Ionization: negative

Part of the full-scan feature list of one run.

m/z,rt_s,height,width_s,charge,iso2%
183.015,330,1.1e1,3,-,-
961.265,330,6.1e0,5,-,-
730.038,331,1.8e1,7,-,-
478.082,331,1.2e1,3,-,-
501.160,331,3.0e1,6,-,-
115.921,331,2.9e1,4,-,-
826.346,331,6.7e0,4,-,-
670.200,331,3.0e0,3,-,-
543.168,332,9.1e0,4,-,-
852.374,332,6.1e0,3,-,-
104.927,332,4.1e0,4,-,-
206.973,332,1.5e1,6,-,-
112.984,332,5.3e0,6,-,-
508.091,333,1.8e1,5,-,-
419.129,333,2.2e1,5,-,-
262.859,333,7.1e0,3,-,-
697.192,334,1.0e1,5,-,-
726.346,334,5.1e0,4,-,-
118.935,334,5.1e0,8,-,-
178.976,334,8.7e0,8,-,-
114.939,334,7.1e0,5,-,-
263.877,334,5.1e0,5,-,-
490.092,335,2.7e1,5,-,-
115.921,335,2.4e1,5,-,-
885.303,335,5.1e0,5,-,-
115.001,335,5.1e0,5,-,-
123.904,336,5.1e0,5,-,-
883.312,336,3.0e0,3,-,-
100.930,336,1.1e1,5,-,-
579.344,336,6.1e0,4,-,-
806.300,337,8.1e0,3,-,-
102.949,337,2.9e1,30,-,-
173.870,337,1.3e1,6,-,-
469.124,337,5.1e0,4,-,-
125.931,337,5.1e0,3,-,-
103.923,338,1.4e1,8,-,-
145.932,338,1.1e1,4,-,-
190.923,338,5.1e0,4,-,-
387.161,339,2.5e1,5,-,-
721.223,339,6.1e0,4,-,-
225.112,339,5.0e1,5,-,-
134.985,339,1.2e1,4,-,-
134.990,340,9.3e0,3,-,-
173.876,341,1.1e1,4,-,-
217.864,341,6.1e0,4,-,-
543.167,342,4.9e1,5,-,-
947.265,342,5.1e0,5,-,-
932.264,342,5.1e0,5,-,-
112.986,343,2.3e1,5,-,-
206.973,343,1.7e1,10,-,-
509.092,343,1.4e1,5,-,-
640.072,343,1.1e1,5,-,-
690.087,344,2.8e1,5,-,-
510.099,344,1.4e1,6,-,-
786.043,344,8.1e0,5,-,-
477.058,344,5.1e0,5,-,-
808.015,344,2.0e1,3,-,-
835.356,344,1.3e1,7,-,-
574.136,344,6.1e0,2,-,-
613.157,345,2.9e1,4,-,-
1237.267,345,2.5e1,3,-,-
851.283,345,7.0e0,4,-,-
521.323,345,2.8e1,6,-,-
115.918,345,2.6e1,5,-,-
133.014,345,1.9e1,5,-,-
699.104,345,1.3e1,4,-,-
677.131,346,4.7e1,21,-,-
690.096,346,3.4e1,3,-,-
708.101,346,3.1e1,7,-,-
732.084,346,2.0e1,3,-,-
730.043,346,1.6e1,4,-,-
607.160,346,1.3e1,5,-,-
809.015,346,8.8e0,4,-,-
853.350,346,6.1e0,6,-,-
792.031,346,6.1e0,5,-,-
780.334,346,6.1e0,4,-,-
854.007,347,9.1e0,3,-,-
100.936,347,9.1e0,3,-,-
761.206,347,8.1e0,5,-,-
145.930,347,8.1e0,7,-,-
722.097,347,6.1e0,4,-,-
726.067,348,1.6e1,3,-,-
801.017,348,4.1e0,6,-,-
678.137,349,2.1e1,10,-,-
103.916,349,1.2e1,4,-,-
853.350,349,6.1e0,6,-,-
206.970,351,1.8e1,5,-,-
146.936,351,1.4e1,3,-,-
757.230,351,1.4e1,5,-,-
759.271,352,6.1e0,4,-,-
137.009,352,4.2e1,61,-,-
100.934,352,1.5e1,3,-,-
469.778,352,6.1e0,4,-,-
543.168,353,1.3e1,5,-,-
506.125,353,1.3e1,4,-,-
206.976,353,1.7e1,5,-,-
134.891,353,8.1e0,3,-,-
475.231,353,7.1e0,4,-,-
121.032,353,4.1e0,3,-,-
837.313,354,1.2e1,5,-,-
621.353,354,1.0e1,6,-,-
105.935,354,3.0e0,3,-,-
103.924,355,1.1e1,13,-,-
112.989,355,5.1e0,4,-,-
133.013,356,1.3e1,8,-,-
621.370,356,5.1e0,5,-,-
835.341,356,4.5e1,8,1,-
519.316,357,3.8e1,4,-,-
959.287,357,2.9e1,7,-,-
506.104,357,1.5e1,4,-,-
183.015,357,1.2e1,9,-,-
554.022,357,1.5e1,4,-,-
1012.145,358,2.6e1,6,1,-
188.859,358,6.8e0,4,-,-
573.038,359,4.7e1,6,-,-
428.101,359,4.5e1,5,-,-
1487.265,359,3.7e1,2,-,-
248.847,359,3.1e1,5,-,-
444.095,359,2.4e1,4,-,-
1045.120,359,1.4e1,3,-,-
588.031,359,5.6e0,4,-,-
978.196,359,4.2e1,6,-,-
1004.164,359,3.0e1,5,-,-
971.216,359,2.7e1,6,-,-
1003.375,359,1.9e1,6,-,-
627.995,359,1.8e1,6,-,-
629.959,359,1.3e1,4,-,-
1019.134,359,1.2e1,3,-,-
1023.137,360,2.6e1,5,-,-
444.105,360,2.6e1,4,-,-
476.435,360,2.5e1,4,-,-
290.985,360,2.4e1,4,-,-
691.075,360,1.5e1,4,-,-
223.062,360,1.2e1,5,-,-
693.960,360,1.1e1,4,-,-
600.018,360,8.1e0,7,-,-
648.977,360,7.1e0,5,-,-
115.920,360,3.4e1,36,-,-
1061.116,360,1.6e1,5,-,-
691.959,361,4.2e1,8,-,-
534.033,361,3.8e1,5,-,-
152.896,361,3.2e1,6,-,-
226.875,361,2.9e1,5,-,-
336.037,361,2.6e1,6,-,-
449.072,361,2.3e1,8,-,-
1017.135,361,2.3e1,5,-,-
496.087,362,3.8e1,5,-,-
580.028,362,2.9e1,6,-,-
627.003,362,2.1e1,3,-,-
545.044,362,1.7e1,5,-,-
565.006,362,2.2e1,5,-,-
344.904,362,1.7e1,4,-,-
445.103,362,7.1e0,4,-,-
430.127,363,4.5e1,5,-,-
428.109,363,3.8e1,4,-,-
643.010,363,1.9e1,4,-,-
487.124,364,2.2e1,6,-,-
102.947,364,2.1e1,5,-,-
563.031,364,1.6e1,4,-,-
371.113,364,2.3e1,7,-,-
103.921,364,9.2e0,3,-,-
353.104,365,3.0e1,4,-,-
448.063,365,1.7e1,5,-,-
690.099,365,1.7e1,7,-,-
218.873,365,9.1e0,3,-,-
145.922,366,6.1e0,5,-,-
565.354,367,7.1e0,3,-,-
611.151,367,7.1e0,4,-,-
519.325,367,1.9e1,6,-,-
225.116,367,1.6e1,7,-,-
117.928,367,1.6e1,4,-,-
165.897,367,4.1e0,4,-,-
134.987,368,1.0e1,4,-,-
603.337,368,7.1e0,4,-,-
123.904,368,6.1e0,4,-,-
642.099,368,6.1e0,4,-,-
677.146,369,3.2e1,10,-,-
183.016,369,1.8e1,3,-,-
619.325,369,1.4e1,5,-,-
668.285,370,1.2e1,3,-,-
805.301,370,5.2e0,6,-,-
174.879,370,1.4e1,5,-,-
134.896,370,7.1e0,4,-,-
117.931,371,2.0e1,22,-,-
100.936,371,1.7e1,4,-,-
218.875,371,8.1e0,5,-,-
433.009,371,4.1e0,5,-,-
690.088,372,2.9e1,3,-,-
223.057,372,2.2e1,8,-,-
145.927,372,1.3e1,6,-,-
162.983,372,1.1e1,7,-,-
708.113,372,9.1e0,4,-,-
469.790,372,5.1e0,5,-,-
611.139,373,5.1e0,6,-,-
594.183,373,9.1e0,6,-,-
130.886,373,3.0e0,5,-,-
367.107,374,1.2e1,5,-,-
144.920,374,1.1e1,6,-,-
174.877,374,1.1e1,8,-,-
125.926,374,4.1e0,4,-,-
